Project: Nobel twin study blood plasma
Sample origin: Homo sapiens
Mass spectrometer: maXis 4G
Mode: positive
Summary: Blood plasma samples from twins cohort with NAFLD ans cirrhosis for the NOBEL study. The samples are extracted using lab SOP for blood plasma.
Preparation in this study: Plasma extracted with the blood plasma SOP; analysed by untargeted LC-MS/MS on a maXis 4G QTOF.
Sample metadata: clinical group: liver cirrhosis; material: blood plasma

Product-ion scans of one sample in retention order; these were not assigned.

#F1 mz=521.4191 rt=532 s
81.068 14
104.105 19
125.000 12
133.100 15
184.075 19
199.066 10
267.195 10
297.244 11
347.294 24
467.388 12
501.399 11
504.411 14
519.424 12
521.419 100

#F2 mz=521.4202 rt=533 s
119.083 12
133.099 12
137.098 16
140.993 9
184.075 13
189.163 15
347.302 17
348.282 11
393.293 11
483.304 11
485.415 17
503.419 15
504.415 34
521.422 100

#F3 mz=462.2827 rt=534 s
79.050 9
139.113 7
154.949 7
226.141 18
283.205 7
287.282 8
337.217 11
350.149 9
402.272 14
445.328 23
447.344 9
459.301 9
460.322 18
462.281 100

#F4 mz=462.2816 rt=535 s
125.060 11
141.050 9
161.133 8
190.124 15
217.103 11
363.309 8
377.204 8
394.215 9
402.266 14
411.324 11
429.347 11
445.339 12
446.333 9
462.286 100

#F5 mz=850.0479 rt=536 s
157.101 11
175.989 12
182.077 12
184.074 46
210.915 10
227.960 14
309.970 10
312.060 10
377.262 11
675.978 27
768.399 10
808.007 100
809.008 16
850.046 39

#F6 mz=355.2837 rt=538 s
96.089 7
99.083 10
153.093 6
173.064 7
184.073 11
223.092 6
230.122 6
233.022 7
245.242 7
247.086 8
263.238 20
309.741 8
337.277 17
355.280 100

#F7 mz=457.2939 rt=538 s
86.094 4
95.082 4
107.049 4
110.063 4
143.013 4
297.128 5
317.174 6
339.102 4
395.210 5
401.339 5
448.217 5
455.235 4
455.294 7
457.295 100

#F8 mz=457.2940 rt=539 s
85.027 5
111.084 5
201.072 5
211.205 12
212.191 6
239.196 6
336.192 5
341.175 6
353.198 5
410.318 5
419.357 5
421.381 7
455.341 5
457.293 100

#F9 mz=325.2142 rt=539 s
77.005 19
83.077 17
95.049 17
149.135 15
159.024 18
168.992 26
169.084 15
194.158 15
209.097 16
222.090 16
303.269 15
308.296 17
323.203 21
325.216 100

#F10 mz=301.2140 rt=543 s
105.072 4
109.098 10
121.102 5
149.135 5
171.141 5
181.157 4
200.127 5
231.052 4
241.106 4
251.912 7
258.237 4
263.240 4
284.812 6
301.213 100

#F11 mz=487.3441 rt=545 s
213.093 10
252.097 9
263.046 82
264.054 9
282.218 9
319.112 35
320.116 16
341.193 9
375.172 100
376.180 34
431.241 60
431.346 11
432.239 16
485.110 14

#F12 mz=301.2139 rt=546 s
80.947 11
95.081 12
97.064 13
114.101 16
161.016 12
191.107 15
193.867 11
223.208 12
253.179 12
281.237 11
285.187 14
297.176 12
299.268 11
301.216 100

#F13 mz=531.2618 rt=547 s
136.130 4
261.171 6
263.044 8
319.111 7
375.175 10
376.169 4
391.281 4
431.225 4
433.360 4
464.321 7
487.298 14
488.299 9
529.351 8
531.262 100

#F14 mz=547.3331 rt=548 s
263.046 66
264.047 6
319.109 53
320.112 5
375.174 100
376.174 31
393.180 5
431.236 37
432.247 8
487.298 93
488.304 42
489.316 5
509.283 23
510.274 5

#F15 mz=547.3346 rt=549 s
263.046 71
264.047 9
319.108 51
320.119 7
375.113 5
375.173 100
376.181 15
431.235 29
432.251 8
487.299 89
488.301 27
489.297 9
509.276 12
528.488 5

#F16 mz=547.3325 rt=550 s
184.074 11
263.048 56
264.051 12
319.107 46
335.189 6
375.172 93
376.175 28
431.236 41
432.240 9
487.296 100
488.305 38
490.297 7
509.281 23
527.986 6

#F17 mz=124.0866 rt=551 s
106.001 7
124.087 100

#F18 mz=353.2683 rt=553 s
90.044 13
125.005 10
184.073 26
210.961 9
227.039 9
231.137 15
236.235 9
240.235 10
245.191 11
256.244 9
261.091 11
264.279 9
342.208 10
353.269 100

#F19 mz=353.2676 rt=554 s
85.102 7
123.120 5
138.093 4
184.076 24
249.225 5
264.269 19
267.992 5
274.115 4
330.240 4
331.306 6
334.287 4
343.287 5
351.264 13
353.267 100

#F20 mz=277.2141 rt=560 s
81.070 12
91.053 8
109.101 10
115.053 9
123.118 8
134.061 10
149.021 8
166.088 12
178.073 12
207.109 7
231.094 12
273.103 7
275.287 9
277.211 100

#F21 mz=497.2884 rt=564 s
141.130 9
177.121 7
184.070 6
253.087 7
313.273 7
335.297 11
353.281 8
417.372 7
461.382 7
494.371 7
495.280 13
495.329 7
495.362 6
497.288 100

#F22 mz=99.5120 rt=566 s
78.995 50
88.000 49
97.009 100
98.007 50

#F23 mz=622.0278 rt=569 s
184.073 15
208.961 5
229.920 5
236.242 4
274.931 4
331.959 4
393.979 8
413.976 4
476.002 4
477.982 4
478.321 4
539.999 5
558.015 8
622.027 100

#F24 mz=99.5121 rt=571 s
78.997 12
79.995 10
84.992 8
88.004 100
89.002 16
96.033 16
97.009 92
98.005 21

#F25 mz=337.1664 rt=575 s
142.995 6
154.962 6
174.990 8
179.015 6
186.995 7
189.004 20
199.032 8
203.023 8
211.004 8
227.038 6
239.054 8
335.154 15
335.220 6
337.169 100

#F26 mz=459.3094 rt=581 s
123.030 6
191.020 4
237.172 5
270.998 5
279.233 6
383.340 4
391.159 7
401.340 6
407.025 5
427.374 8
435.324 6
439.378 5
457.292 12
459.305 100

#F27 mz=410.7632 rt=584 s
86.095 59
136.931 15
136.994 16
166.130 17
171.034 14
176.978 15
185.050 13
267.091 16
337.205 15
343.197 100
344.201 43
361.206 39
393.221 14
410.759 29

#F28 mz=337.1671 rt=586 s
157.015 19
169.049 16
182.985 13
185.009 24
223.061 14
240.066 15
241.071 25
243.071 22
253.041 17
263.243 12
325.895 16
335.154 20
335.226 17
337.168 100

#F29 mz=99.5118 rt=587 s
88.003 100
97.009 93

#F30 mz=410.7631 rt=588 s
86.098 11
163.014 22
172.063 19
184.077 10
284.188 17
325.174 10
331.223 10
334.071 16
343.193 100
344.208 18
361.211 42
362.213 13
401.290 9
410.758 34
